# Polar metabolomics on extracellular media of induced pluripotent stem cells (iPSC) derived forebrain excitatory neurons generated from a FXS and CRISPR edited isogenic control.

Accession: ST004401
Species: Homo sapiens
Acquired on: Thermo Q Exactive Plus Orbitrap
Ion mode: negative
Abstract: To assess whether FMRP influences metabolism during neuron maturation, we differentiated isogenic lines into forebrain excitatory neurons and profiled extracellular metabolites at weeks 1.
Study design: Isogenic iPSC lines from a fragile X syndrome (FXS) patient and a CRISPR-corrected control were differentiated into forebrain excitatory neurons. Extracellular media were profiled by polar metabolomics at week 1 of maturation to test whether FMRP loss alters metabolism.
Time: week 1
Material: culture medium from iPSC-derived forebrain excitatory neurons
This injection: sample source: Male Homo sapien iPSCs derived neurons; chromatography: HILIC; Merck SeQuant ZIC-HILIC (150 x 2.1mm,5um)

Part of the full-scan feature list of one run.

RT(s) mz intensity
502 146.058 1.5e5
502 292.059 1.3e5
502 361.087 1.2e5
502 335.095 8.3e4
502 459.170 7.2e4
502 84.044 5.8e4
502 301.059 5.6e4
502 103.039 5.3e4
502 94.037 4.2e4
502 112.050 3.5e4
502 329.078 3.5e4
502 119.043 3.3e4
502 117.055 3.2e4
504 136.051 3.0e5
504 157.013 1.1e5
504 201.019 5.4e4
504 147.030 4.9e4
504 79.956 4.7e4
504 370.087 4.7e4
504 144.045 4.3e4
504 475.148 4.2e4
504 190.062 4.2e4
505 278.013 3.5e4
505 180.077 3.5e4
507 185.154 3.4e4
507 111.008 3.0e4
508 222.098 8.1e4
508 529.159 6.5e4
508 434.140 6.4e4
508 203.067 3.4e4
508 466.124 2.2e5
508 299.097 1.5e5
509 113.034 2.0e5
509 114.018 1.4e5
509 207.036 6.4e4
509 154.054 6.2e4
509 147.055 4.0e4
509 149.035 4.0e4
509 115.029 3.9e4
510 509.161 5.4e4
511 535.152 1.5e5
511 608.205 1.1e5
511 130.081 3.0e4
512 227.992 1.9e5
512 229.988 7.7e4
512 151.039 4.5e4
512 470.152 4.1e4
512 153.028 3.2e4
514 377.086 2.2e5
514 363.091 1.3e5
514 387.115 3.9e4
514 518.161 3.6e4
514 181.071 3.5e4
514 182.056 3.0e4
514 308.098 9.7e4
514 683.226 3.5e4
515 460.168 1.3e5
515 212.067 5.6e4
515 147.030 5.3e4
515 126.018 4.3e4
515 579.241 4.0e4
515 498.184 6.9e4
517 293.099 4.2e4
518 295.102 4.4e4
518 210.019 3.6e4
518 151.075 3.3e4
518 163.039 3.3e4
518 156.942 3.0e4
518 132.867 3.0e4
520 216.036 5.5e4
520 162.959 4.4e4
520 189.041 4.3e4
520 144.044 3.9e4
520 84.019 3.7e4
520 112.050 3.0e4
520 345.142 6.5e4
520 265.084 4.4e4
521 160.051 2.3e5
521 117.020 1.3e5
521 94.003 1.3e5
521 152.046 1.1e5
521 199.073 9.2e4
521 284.099 8.8e4
521 182.046 7.9e4
521 135.019 7.5e4
521 76.003 6.0e4
521 137.046 5.9e4
521 118.003 5.4e4
521 79.029 5.3e4
521 187.073 4.6e4
521 182.056 4.6e4
521 149.035 4.5e4
521 215.068 4.5e4
521 168.077 4.3e4
521 160.070 4.2e4
521 102.018 4.1e4
521 227.105 3.9e4
521 215.093 3.9e4
521 165.074 3.8e4
521 222.078 3.6e4
